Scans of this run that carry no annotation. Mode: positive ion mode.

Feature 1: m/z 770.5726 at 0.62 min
strong (>30%): 395.290 394.289 393.285 378.265 377.263 376.260
medium (5-30%): 753.515
weak (<5%): 582.864 376.088

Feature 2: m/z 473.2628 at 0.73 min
strong (>30%): 473.264
medium (5-30%): 390.979 279.090 195.037 116.969 59.064
weak (<5%): 413.213 412.982 237.095 232.980 134.977 59.918 59.076

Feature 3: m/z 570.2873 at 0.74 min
strong (>30%): 570.286 195.036
medium (5-30%): 116.969
weak (<5%): 134.979

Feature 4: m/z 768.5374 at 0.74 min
strong (>30%): 393.285 376.259
medium (5-30%): 768.536 751.505

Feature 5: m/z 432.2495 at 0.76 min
strong (>30%): 432.249 387.193 331.130
medium (5-30%): 415.210 391.153 387.229 238.094 237.081 196.055 195.035 175.015 135.079 119.088 116.966
weak (<5%): 390.967 214.958 134.983 117.970

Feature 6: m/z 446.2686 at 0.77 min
strong (>30%): 387.193 331.130 59.065
medium (5-30%): 428.885 428.029 428.019 387.236 275.072 195.034 175.016 60.082
weak (<5%): 60.060 59.087

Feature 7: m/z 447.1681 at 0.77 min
strong (>30%): 447.163 429.010 391.103 387.188 353.189 331.130 297.123 253.094 241.060 195.032 165.031
medium (5-30%): 429.333 391.154 368.989 353.212 335.086 335.050 261.133 259.002 241.075 175.021 147.118

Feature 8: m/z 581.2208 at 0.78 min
strong (>30%): 581.224 195.036
medium (5-30%): 116.969
weak (<5%): 295.107 134.979

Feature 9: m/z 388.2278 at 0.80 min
strong (>30%): 388.226 332.133
medium (5-30%): 371.192 331.129 315.133 176.019 175.016 72.085
weak (<5%): 371.223 347.164 328.199 328.086 276.071 275.071 259.076 232.081 228.051 223.115 195.038 194.058 145.062 57.073

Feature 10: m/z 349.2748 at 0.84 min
strong (>30%): 349.278 331.286 331.268 331.043
medium (5-30%): 305.045 287.054 131.084 121.066
weak (<5%): 81.091

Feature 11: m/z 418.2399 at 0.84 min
strong (>30%): 418.238
medium (5-30%): 256.963 195.036 165.102 72.087 72.081 58.070

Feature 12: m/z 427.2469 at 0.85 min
strong (>30%): 59.064
medium (5-30%): 367.154 232.990

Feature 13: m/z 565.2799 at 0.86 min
strong (>30%): 565.279 371.054
medium (5-30%): 509.217 329.006 195.036
weak (<5%): 353.046 310.998 295.003 268.951 116.969 59.064

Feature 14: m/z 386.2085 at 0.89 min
strong (>30%): 369.180 313.121
medium (5-30%): 386.213 257.055 227.047 175.016 83.052
weak (<5%): 369.212 231.076 55.061

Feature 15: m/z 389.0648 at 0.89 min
strong (>30%): 195.036 116.968
medium (5-30%): 371.053 134.979
weak (<5%): 389.066 152.991

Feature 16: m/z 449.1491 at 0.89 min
strong (>30%): 449.152 393.087 337.024
medium (5-30%): 337.047 261.000 195.037 163.014 116.972
weak (<5%): 368.992 254.994 175.015 141.075 83.051

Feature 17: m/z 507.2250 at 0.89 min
strong (>30%): 451.165 387.198
medium (5-30%): 433.149 395.105 377.094 331.131 270.907 195.038
weak (<5%): 195.048 175.017

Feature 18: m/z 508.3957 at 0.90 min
strong (>30%): 491.192 473.367 455.354 452.168 434.161 251.193
medium (5-30%): 491.364 490.355 477.197 473.348 471.849 467.155 449.144 396.101 388.188 337.029 337.012 332.139 331.145 249.188 223.172 195.042

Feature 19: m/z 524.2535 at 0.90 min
strong (>30%): 451.163
medium (5-30%): 524.252 433.156 395.103 387.194 377.092 331.134
weak (<5%): 507.223 175.016

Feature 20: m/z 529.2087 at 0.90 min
strong (>30%): 473.146
medium (5-30%): 529.209 409.175

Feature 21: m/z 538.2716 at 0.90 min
strong (>30%): 538.270 451.166 395.106 377.093 331.128 195.034
medium (5-30%): 536.579 493.212 482.182 461.162 387.199 321.027 233.116 196.040 195.058 135.025
weak (<5%): 116.968

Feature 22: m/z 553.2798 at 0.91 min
strong (>30%): 493.212 452.175 451.166 388.191
medium (5-30%): 452.155 433.171 395.111 395.091 377.086 350.953 332.127 331.133
weak (<5%): 59.063

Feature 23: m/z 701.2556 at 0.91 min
strong (>30%): 701.255 195.036
medium (5-30%): 645.193 451.163 116.968
weak (<5%): 699.045

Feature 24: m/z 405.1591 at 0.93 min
strong (>30%): 405.158 349.099
medium (5-30%): 293.034 195.035 175.016 147.115 116.969
weak (<5%): 227.046 211.028 119.028

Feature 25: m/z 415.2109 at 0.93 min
strong (>30%): 415.210
medium (5-30%): 397.119 341.135 285.074 239.070
weak (<5%): 397.155 339.121 303.082 256.967 196.944 155.066 59.068

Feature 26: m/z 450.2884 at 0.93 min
strong (>30%): 405.153 394.095 393.089 338.027
medium (5-30%): 450.287 432.012 394.080 389.984 337.020 195.040

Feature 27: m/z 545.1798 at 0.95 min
strong (>30%): 545.183 489.115
medium (5-30%): 489.144 393.086
weak (<5%): 487.569 485.133 337.046

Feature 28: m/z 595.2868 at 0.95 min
strong (>30%): 595.286 539.222 401.197
medium (5-30%): 558.983 481.171 414.950 59.062
weak (<5%): 253.088 195.046

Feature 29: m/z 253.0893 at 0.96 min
strong (>30%): 195.036 116.969 59.063
medium (5-30%): 253.088 134.978
weak (<5%): 152.991 114.953

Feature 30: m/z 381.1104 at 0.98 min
strong (>30%): 381.106
medium (5-30%): 239.129 220.921 195.034 172.945
weak (<5%): 320.973 149.025 98.977

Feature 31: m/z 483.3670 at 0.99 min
strong (>30%): 448.345 427.130 412.325 195.035 116.967
medium (5-30%): 466.356 465.377 405.372 196.032

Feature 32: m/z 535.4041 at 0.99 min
strong (>30%): 517.386 499.376 414.949 403.384
medium (5-30%): 481.348 397.275 391.277 383.311 359.258 193.021
weak (<5%): 195.030 167.105

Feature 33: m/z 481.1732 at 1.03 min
strong (>30%): 481.171 425.112
medium (5-30%): 313.121 195.040 165.032
weak (<5%): 369.042 181.024

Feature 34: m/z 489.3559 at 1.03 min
strong (>30%): 489.355
weak (<5%): 429.028 408.369 385.246 195.034 116.966

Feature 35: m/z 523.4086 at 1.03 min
strong (>30%): 523.405 450.152
medium (5-30%): 505.316 394.082 365.151 319.203 195.033 59.063
weak (<5%): 59.073

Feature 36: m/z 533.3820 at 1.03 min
strong (>30%): 533.377
medium (5-30%): 477.196 455.002 337.246 321.205 195.039 195.026 116.970
weak (<5%): 515.332 477.177 195.055 57.074

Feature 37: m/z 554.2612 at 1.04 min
strong (>30%): 481.173 195.034
medium (5-30%): 554.258 492.229 481.197 425.154 425.122 425.103 371.104 360.218 359.221 196.039 116.967
weak (<5%): 197.044

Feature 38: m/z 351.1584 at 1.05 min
strong (>30%): 277.087 259.075 233.059 193.063
medium (5-30%): 277.110 268.131 232.981 231.078 165.067 149.021 133.033
weak (<5%): 203.084

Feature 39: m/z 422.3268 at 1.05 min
strong (>30%): 422.328
medium (5-30%): 405.160 377.259 349.095 321.207
weak (<5%): 381.126 322.213 300.994 293.039 261.157 195.044 181.122 175.013 163.110 129.068 121.106 116.972 85.029 81.072 60.084

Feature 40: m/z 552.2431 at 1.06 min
strong (>30%): 358.216 195.036
medium (5-30%): 552.247 116.968
weak (<5%): 134.979

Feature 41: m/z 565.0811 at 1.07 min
strong (>30%): 371.055 195.036
medium (5-30%): 565.083 329.008 310.996
weak (<5%): 353.044 268.953 116.970

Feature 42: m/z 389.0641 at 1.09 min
strong (>30%): 195.036 116.968
medium (5-30%): 389.067 371.055
weak (<5%): 152.989 134.979

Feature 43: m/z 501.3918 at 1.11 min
strong (>30%): 445.155 397.049 360.262 358.219 335.233 223.176 195.028 184.070 133.103

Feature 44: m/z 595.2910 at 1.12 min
strong (>30%): 595.294 539.095 401.190 271.202 223.055 195.035
medium (5-30%): 401.211 358.213 335.181 279.113 260.995 237.097 237.076 205.038 59.070

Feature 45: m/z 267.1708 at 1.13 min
strong (>30%): 267.173 98.986
medium (5-30%): 249.224 211.109 155.047
weak (<5%): 249.178 225.132

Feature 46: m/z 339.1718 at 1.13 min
strong (>30%): 283.109 256.965 256.147 227.048
medium (5-30%): 339.170 283.135 279.020 219.018 195.036 158.998 128.063 98.977
weak (<5%): 297.986 267.171

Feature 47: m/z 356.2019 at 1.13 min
strong (>30%): 356.200
medium (5-30%): 339.182 339.167 283.110 227.046 58.073
weak (<5%): 339.230 315.159 296.116 227.067 199.071 56.059

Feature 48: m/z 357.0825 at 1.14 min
strong (>30%): 296.958 256.960
medium (5-30%): 58.071

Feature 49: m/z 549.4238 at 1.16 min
strong (>30%): 549.421 531.332 531.283 505.188 496.340 489.298 489.275 489.140 449.276 195.035 59.063
medium (5-30%): 519.267 513.324 429.225 369.184

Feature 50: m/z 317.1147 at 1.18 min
strong (>30%): 256.965 98.979
medium (5-30%): 317.110 257.971 54.989
weak (<5%): 151.052

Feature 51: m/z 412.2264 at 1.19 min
strong (>30%): 412.230 218.025 217.016
medium (5-30%): 293.009 232.986
weak (<5%): 184.079 59.069

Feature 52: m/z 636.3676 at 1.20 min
strong (>30%): 441.989 358.217
medium (5-30%): 618.004 421.685 184.076
weak (<5%): 576.357 279.120 279.102 279.088 184.096 58.068

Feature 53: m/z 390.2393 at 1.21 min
strong (>30%): 390.239 372.057 196.040 195.036 116.969
medium (5-30%): 330.014 306.183 134.979 117.972
weak (<5%): 348.960 196.063 152.988 57.075

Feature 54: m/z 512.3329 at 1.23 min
strong (>30%): 512.327
medium (5-30%): 184.073 104.108
weak (<5%): 494.323 124.999

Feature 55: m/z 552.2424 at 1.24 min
strong (>30%): 358.216 195.036
medium (5-30%): 552.245 494.328 116.969
weak (<5%): 134.977

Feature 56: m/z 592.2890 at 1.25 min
strong (>30%): 592.292 575.234
medium (5-30%): 532.258 476.244 473.200 429.178 368.059 104.109
weak (<5%): 575.115 533.266 531.242 417.170 369.073 354.186 204.039 195.037

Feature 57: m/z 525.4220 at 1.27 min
strong (>30%): 525.426 362.299 337.204 184.071
medium (5-30%): 465.304 195.040

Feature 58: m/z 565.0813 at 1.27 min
strong (>30%): 371.055
medium (5-30%): 565.077 329.006 310.998 195.036
weak (<5%): 353.047 268.952 116.968

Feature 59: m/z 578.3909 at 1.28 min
strong (>30%): 520.342
medium (5-30%): 578.390 507.280 502.332 184.072
weak (<5%): 104.109

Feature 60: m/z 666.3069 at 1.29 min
strong (>30%): 666.305 606.293
medium (5-30%): 606.320 550.303 550.262 503.200 367.217 367.194
weak (<5%): 606.263 547.207 547.192 319.196 296.055 162.947 104.107 86.096

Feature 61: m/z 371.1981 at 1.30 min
strong (>30%): 371.197 195.036
medium (5-30%): 353.041 329.008 268.950 215.083 159.019 116.968
weak (<5%): 355.068 315.133 310.996 266.997 232.981 183.041 165.032 147.120 134.981 118.983 114.957 83.050 82.989 71.049

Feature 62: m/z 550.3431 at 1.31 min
strong (>30%): 550.340 491.274
medium (5-30%): 184.073
weak (<5%): 548.634 507.238 477.245 477.223 447.272 361.304 195.043 186.077 185.087 185.073 184.092 161.028 131.010 104.108

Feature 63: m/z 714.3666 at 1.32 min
strong (>30%): 520.338
medium (5-30%): 714.368 502.326 184.072
weak (<5%): 104.108

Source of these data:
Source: Homo sapiens
Study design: Plasma from obese breast cancer survivors in a clinical weight loss study (low carbohydrate or low fat diet) was profiled by LC-MS, alongside rat plasma and mammary fat pad tissue from a parallel weight loss model.
Material: plasma
Method: QTOF positive mode
Project: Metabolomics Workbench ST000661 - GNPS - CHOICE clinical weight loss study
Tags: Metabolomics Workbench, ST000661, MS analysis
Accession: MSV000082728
